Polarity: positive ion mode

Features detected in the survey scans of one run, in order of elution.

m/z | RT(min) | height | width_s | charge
541.655 | 14.92 | 1.5e1 | 4 | -
992.469 | 14.93 | 3.9e1 | 4 | -
687.086 | 14.93 | 3.7e1 | 6 | -
606.548 | 14.93 | 3.2e1 | 5 | -
561.473 | 14.93 | 1.5e1 | 6 | -
1047.359 | 14.93 | 1.5e1 | 4 | -
542.530 | 14.93 | 1.4e1 | 4 | -
141.983 | 14.93 | 8.0e1 | 15 | -
112.519 | 14.93 | 5.3e1 | 7 | -
291.607 | 14.93 | 3.2e1 | 5 | -
1013.427 | 14.93 | 2.7e1 | 4 | -
618.556 | 14.93 | 2.6e1 | 5 | -
484.443 | 14.93 | 1.7e1 | 7 | -
145.956 | 14.94 | 4.3e1 | 10 | -
582.188 | 14.94 | 4.3e1 | 16 | -
101.016 | 14.94 | 2.4e1 | 5 | -
538.493 | 14.95 | 2.7e1 | 4 | -
596.565 | 14.95 | 2.6e1 | 5 | -
581.555 | 14.95 | 1.3e1 | 5 | -
991.459 | 14.96 | 8.1e1 | 14 | -
304.964 | 14.96 | 5.4e1 | 8 | -
580.170 | 14.96 | 4.3e1 | 13 | 1
641.075 | 14.96 | 3.5e1 | 12 | -
576.496 | 14.96 | 2.7e1 | 3 | -
1026.401 | 14.96 | 2.0e1 | 7 | -
512.478 | 14.96 | 2.0e1 | 3 | -
114.020 | 14.96 | 1.8e1 | 7 | -
993.486 | 14.96 | 1.5e1 | 4 | -
304.958 | 14.97 | 4.9e1 | 11 | -
578.513 | 14.97 | 3.3e1 | 8 | -
223.985 | 14.97 | 3.3e1 | 8 | -
566.515 | 14.97 | 3.0e1 | 5 | -
395.335 | 14.97 | 2.6e1 | 5 | -
138.984 | 14.97 | 2.0e1 | 5 | -
591.530 | 14.97 | 1.8e1 | 9 | -
649.599 | 14.97 | 1.8e1 | 5 | -
212.195 | 14.98 | 1.5e1 | 4 | -
544.168 | 14.98 | 3.6e1 | 18 | -
540.510 | 14.98 | 3.1e1 | 8 | -
454.392 | 14.98 | 2.2e1 | 4 | -
547.166 | 14.98 | 1.3e1 | 4 | -
529.213 | 14.99 | 6.1e1 | 12 | -
245.871 | 14.99 | 4.6e1 | 6 | -
594.543 | 14.99 | 3.7e1 | 4 | -
510.465 | 14.99 | 3.4e1 | 5 | -
494.434 | 14.99 | 2.9e1 | 11 | -
465.232 | 14.99 | 2.7e1 | 4 | -
610.578 | 14.99 | 2.6e1 | 4 | -
532.441 | 14.99 | 2.4e1 | 6 | -
498.464 | 14.99 | 2.3e1 | 10 | -
1125.280 | 14.99 | 1.4e1 | 4 | -
589.503 | 14.99 | 1.4e1 | 9 | -
595.572 | 15.00 | 2.4e1 | 7 | -
523.208 | 15.00 | 2.1e1 | 5 | -
583.561 | 15.00 | 1.7e1 | 5 | -
537.494 | 15.00 | 1.5e1 | 5 | -
520.448 | 15.01 | 4.1e1 | 4 | -
545.169 | 15.01 | 3.0e1 | 6 | -
620.558 | 15.01 | 2.9e1 | 13 | -
638.611 | 15.01 | 2.5e1 | 8 | -
570.542 | 15.01 | 1.5e1 | 6 | -
167.986 | 15.01 | 1.4e1 | 3 | -
337.303 | 15.02 | 3.7e1 | 4 | -
506.444 | 15.02 | 2.2e1 | 4 | -
588.495 | 15.02 | 2.0e1 | 4 | -
336.309 | 15.03 | 8.3e1 | 6 | -
581.163 | 15.03 | 2.0e1 | 4 | -
563.488 | 15.03 | 1.9e1 | 6 | -
453.749 | 15.03 | 1.9e1 | 5 | -
244.873 | 15.03 | 1.8e1 | 5 | -
495.442 | 15.03 | 1.6e1 | 7 | -
656.577 | 15.03 | 1.6e1 | 4 | -
648.588 | 15.04 | 2.8e1 | 10 | -
551.494 | 15.04 | 2.3e1 | 5 | -
674.617 | 15.04 | 2.0e1 | 5 | -
537.494 | 15.04 | 1.5e1 | 5 | -
186.976 | 15.04 | 5.9e1 | 11 | -
165.988 | 15.04 | 4.4e1 | 11 | -
101.511 | 15.04 | 3.8e1 | 27 | -
117.964 | 15.04 | 2.6e1 | 22 | -
486.262 | 15.04 | 2.5e1 | 9 | -
683.098 | 15.04 | 1.9e1 | 6 | -
644.547 | 15.04 | 1.9e1 | 6 | -
492.422 | 15.04 | 1.8e1 | 8 | -
991.471 | 15.05 | 5.8e1 | 3 | -
598.414 | 15.05 | 3.2e1 | 4 | -
662.596 | 15.05 | 2.0e1 | 5 | -
778.470 | 15.05 | 1.5e1 | 8 | -
284.903 | 15.06 | 3.6e1 | 9 | -
468.257 | 15.06 | 3.4e1 | 6 | -
682.103 | 15.06 | 3.3e1 | 14 | -
146.984 | 15.06 | 2.2e1 | 5 | -
282.269 | 15.07 | 7.2e1 | 5 | -
101.076 | 15.07 | 5.1e1 | 15 | -
142.992 | 15.07 | 4.4e1 | 13 | -
550.486 | 15.07 | 4.2e1 | 8 | -
534.455 | 15.07 | 3.5e1 | 12 | -
110.024 | 15.07 | 3.2e1 | 12 | -
156.992 | 15.07 | 2.7e1 | 20 | -
651.592 | 15.07 | 2.1e1 | 5 | -
